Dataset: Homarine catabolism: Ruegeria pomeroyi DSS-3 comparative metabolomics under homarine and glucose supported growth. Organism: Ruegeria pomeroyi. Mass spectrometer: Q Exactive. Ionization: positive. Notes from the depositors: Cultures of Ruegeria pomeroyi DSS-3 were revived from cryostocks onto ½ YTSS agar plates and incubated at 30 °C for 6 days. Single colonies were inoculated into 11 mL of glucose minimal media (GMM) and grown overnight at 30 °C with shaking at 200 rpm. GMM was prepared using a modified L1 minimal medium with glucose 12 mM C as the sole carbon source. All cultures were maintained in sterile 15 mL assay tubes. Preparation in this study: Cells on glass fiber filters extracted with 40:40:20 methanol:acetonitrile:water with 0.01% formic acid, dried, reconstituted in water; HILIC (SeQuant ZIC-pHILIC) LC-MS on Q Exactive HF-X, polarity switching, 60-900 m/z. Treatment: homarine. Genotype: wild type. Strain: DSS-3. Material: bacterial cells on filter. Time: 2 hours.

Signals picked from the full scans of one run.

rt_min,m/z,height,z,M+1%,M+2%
11.46,114.0917,2.5e5,-,-,-
11.48,226.0377,7.7e5,-,-,-
11.49,170.0424,5.9e5,-,-,-
11.51,144.9822,1.3e6,-,-,-
11.51,85.0290,3.5e5,-,-,-
11.53,84.0450,2.1e7,1,5,-
11.53,171.0764,3.9e6,-,-,-
11.53,149.0576,7.0e5,-,-,-
11.53,295.1135,5.8e5,-,-,-
11.53,106.0503,4.2e5,-,-,-
11.53,131.0340,3.5e5,-,-,-
11.53,194.0846,2.8e5,-,-,-
11.54,148.0603,1.6e8,1,6,1
11.54,130.0500,3.5e7,-,-,-
11.54,102.0554,6.7e6,1,5,-
11.54,80.0501,3.5e5,-,-,-
11.54,189.0869,2.7e5,-,-,-
11.56,212.0951,3.3e6,1,8,-
11.59,172.0797,3.0e5,-,-,-
11.65,219.0976,5.7e5,1,11,-
11.65,106.0505,2.8e5,-,-,-
11.65,339.0774,2.8e5,-,-,-
11.65,60.0582,2.4e5,-,-,-
11.68,192.0243,7.9e5,-,-,-
11.78,90.0555,1.0e6,1,4,-
11.81,101.0714,1.8e6,-,-,-
11.81,87.0923,1.6e6,-,-,-
11.81,73.0767,1.1e6,-,-,-
11.81,141.1135,1.1e6,-,-,-
11.81,98.0718,8.6e5,-,-,-
11.81,146.9804,6.1e5,-,-,-
11.81,89.0715,4.4e5,-,-,-
11.81,75.0560,4.3e5,-,-,-
11.81,103.0870,3.8e5,-,-,-
11.81,102.0666,3.6e5,-,-,-
11.81,117.0662,3.5e5,-,-,-
11.81,85.0766,3.4e5,-,-,-
11.81,69.0455,3.2e5,-,-,-
11.81,112.0873,2.9e5,-,-,-
11.81,87.0559,2.7e5,-,-,-
11.81,126.1027,2.7e5,-,-,-
11.81,76.0764,2.6e5,-,-,-
11.81,140.0819,2.4e5,-,-,-
11.82,62.0608,8.4e5,-,-,-
11.84,76.0400,7.8e5,1,2,-
11.84,346.0094,4.7e5,1,13,-
11.87,377.1457,6.5e6,1,1,2
11.87,372.1904,1.8e6,-,-,-
11.87,376.1424,8.3e5,-,-,-
11.87,393.1196,5.0e5,-,-,-
11.87,371.1870,2.3e5,-,-,-
11.91,188.0554,4.6e5,1,7,-
11.91,160.0605,2.9e5,1,6,-
11.92,210.0374,1.3e6,1,8,-
11.97,134.0449,1.2e6,1,5,-
12.12,276.1191,1.7e6,1,11,-
12.12,176.1030,4.8e5,1,7,-
12.12,159.0765,3.0e5,-,-,-
12.13,298.1010,3.8e5,1,10,-
12.13,205.0820,2.3e5,1,7,-
12.22,167.0230,2.7e5,-,-,-
12.25,134.0813,5.2e5,1,6,1
12.33,173.0307,3.1e5,-,-,-
12.40,190.9928,3.2e5,-,-,-
12.65,399.1445,3.6e5,-,-,-
12.66,376.1425,2.8e5,-,-,-
12.68,87.0923,1.7e6,-,-,-
12.68,101.0714,1.5e6,-,-,-
12.68,73.0768,9.2e5,-,-,-
12.68,141.1135,7.0e5,-,-,-
12.68,98.0718,3.2e5,-,-,-
12.68,69.0455,3.1e5,-,-,-
12.68,103.0871,2.9e5,-,-,-
12.68,97.0766,2.9e5,-,-,-
12.68,156.9908,2.6e5,-,-,-
12.68,89.0716,2.5e5,-,-,-
12.68,85.0767,2.3e5,-,-,-
12.71,377.1458,2.1e6,-,-,-
12.71,372.1905,5.5e5,-,-,-
12.96,101.0714,5.4e5,-,-,-
12.96,484.1170,4.9e5,1,17,8
12.96,87.0923,4.8e5,-,-,-
12.96,141.1136,3.6e5,-,-,-
12.96,73.0768,2.3e5,-,-,-
12.98,64.0165,2.9e5,1,4,-
13.16,83.0610,2.5e6,-,-,-
13.41,128.9537,6.1e5,-,-,-
13.55,369.0505,3.6e5,1,13,-
13.68,118.0655,4.6e5,-,-,-
13.80,164.9206,2.8e5,-,-,-
13.85,142.9386,3.6e5,-,-,-
13.85,262.8879,2.5e5,-,-,-
13.90,118.0654,4.6e5,-,-,-
14.18,133.0278,5.9e6,-,-,-
14.18,248.0217,2.8e6,-,-,-
14.18,363.0155,8.8e5,-,-,-
14.18,230.9951,7.2e5,-,-,-
14.18,478.0097,6.6e5,1,6,14
14.18,593.0035,6.2e5,1,7,23
14.18,707.9977,3.8e5,1,14,28
14.18,135.0236,2.8e5,-,-,-
14.18,250.0176,2.5e5,-,-,-
14.20,137.9832,2.4e5,-,-,-
14.46,142.9386,3.3e5,-,-,-
14.46,262.8880,2.4e5,-,-,-
14.58,104.0710,8.8e5,-,-,-
14.65,62.0608,6.2e5,-,-,-
14.66,164.9206,2.8e5,-,-,-
15.31,118.0654,4.8e5,-,-,-
15.69,147.0997,2.4e5,-,-,-
15.97,165.1325,7.7e5,-,-,-
15.97,118.0654,4.8e5,-,-,-
16.00,149.1093,3.3e5,-,-,-
16.08,148.1059,2.9e6,-,-,-
16.18,74.0971,1.4e6,-,-,-
16.72,118.0654,4.7e5,-,-,-
16.87,87.0923,7.6e5,-,-,-
16.87,156.9907,5.4e5,-,-,-
16.87,101.0714,4.5e5,-,-,-
16.87,73.0767,4.2e5,-,-,-
16.87,60.0582,2.6e5,-,-,-
16.87,75.0560,2.4e5,-,-,-
16.87,119.0899,2.3e5,-,-,-
17.00,128.9537,5.8e5,1,2,-
17.04,118.0654,5.3e5,-,-,-
17.54,118.0654,5.1e5,-,-,-
17.56,104.0710,5.2e5,-,-,-
17.64,104.1074,5.4e5,-,-,-
17.75,104.0710,5.0e5,-,-,-
17.77,118.0654,4.7e5,-,-,-
18.09,94.0656,2.5e6,1,7,-
18.30,157.0739,5.1e5,-,-,-
18.82,118.0654,5.4e5,-,-,-
18.91,118.0654,5.5e5,-,-,-
18.98,118.0654,5.7e5,-,-,-
19.21,118.0654,5.2e5,-,-,-
19.32,118.0654,5.1e5,-,-,-
19.65,60.0582,2.3e5,-,-,-
19.68,118.0654,5.2e5,-,-,-
19.84,118.0654,5.1e5,-,-,-
20.00,77.0426,3.4e5,1,4,-
20.09,60.0582,2.3e5,-,-,-
20.18,118.0654,5.8e5,-,-,-
20.46,60.0582,2.2e5,-,-,-
20.55,60.0582,2.5e5,-,-,-
20.60,185.1272,7.9e6,-,-,-
20.60,175.1190,8.6e5,-,-,-
20.65,60.0645,8.3e5,-,-,-
20.68,184.1240,3.3e5,-,-,-
20.85,60.0582,2.3e5,-,-,-
21.04,118.0654,6.8e5,-,-,-
21.30,118.0654,6.3e5,-,-,-
21.84,123.0405,2.6e5,-,-,-
22.04,123.0406,2.6e5,-,-,-
22.05,118.0654,6.1e5,-,-,-
22.31,255.0976,1.3e6,-,-,-
22.31,123.0555,9.1e5,1,7,-
22.39,123.0406,2.6e5,-,-,-
22.56,123.0406,2.5e5,-,-,-
22.69,118.0654,6.5e5,-,-,-
23.15,137.9839,2.5e5,-,-,-
23.26,74.0608,2.3e5,-,-,-
23.32,139.0179,1.5e6,1,5,1
23.32,180.0445,7.0e5,1,8,-
23.32,164.0669,5.1e5,1,5,15
23.43,74.0608,3.5e5,-,-,-
23.48,143.0396,3.2e5,-,-,-
23.58,74.0608,7.1e5,-,-,-
23.77,114.0917,3.5e5,-,-,-
23.94,87.0559,3.1e5,-,-,-
23.99,114.0917,3.6e5,-,-,-
23.99,76.0400,2.4e5,-,-,-
24.02,118.0654,9.6e5,-,-,-
24.07,113.0713,2.6e5,-,-,-
24.10,123.0406,4.8e5,1,13,16
24.18,141.0509,2.4e5,-,-,-
24.22,76.0400,3.7e5,-,-,-
24.24,87.0559,5.6e5,-,-,-
24.30,97.9918,9.0e5,-,-,-
24.35,87.0559,5.0e5,-,-,-
24.38,114.0917,3.5e5,-,-,-
24.43,118.0654,9.6e5,-,-,-
24.44,87.0559,5.2e5,-,-,-
24.50,87.0559,5.3e5,-,-,-
24.50,157.0285,3.3e5,-,-,-
24.53,88.0763,3.0e5,-,-,-
24.56,118.0654,9.1e5,-,-,-
24.67,118.0654,9.7e5,-,-,-
24.73,74.0971,5.9e5,-,-,-
24.73,116.0022,2.8e5,-,-,-
24.76,162.9291,2.3e5,-,-,-
24.90,87.0559,6.7e5,-,-,-
24.92,74.0971,7.4e5,-,-,-
24.92,91.0508,4.1e5,-,-,-
24.97,74.0607,1.6e7,1,3,-
24.97,85.0766,9.6e6,1,4,-
24.97,119.0817,5.4e6,-,-,-
24.97,105.0663,4.6e5,-,-,-
24.97,86.0844,3.6e5,-,-,-
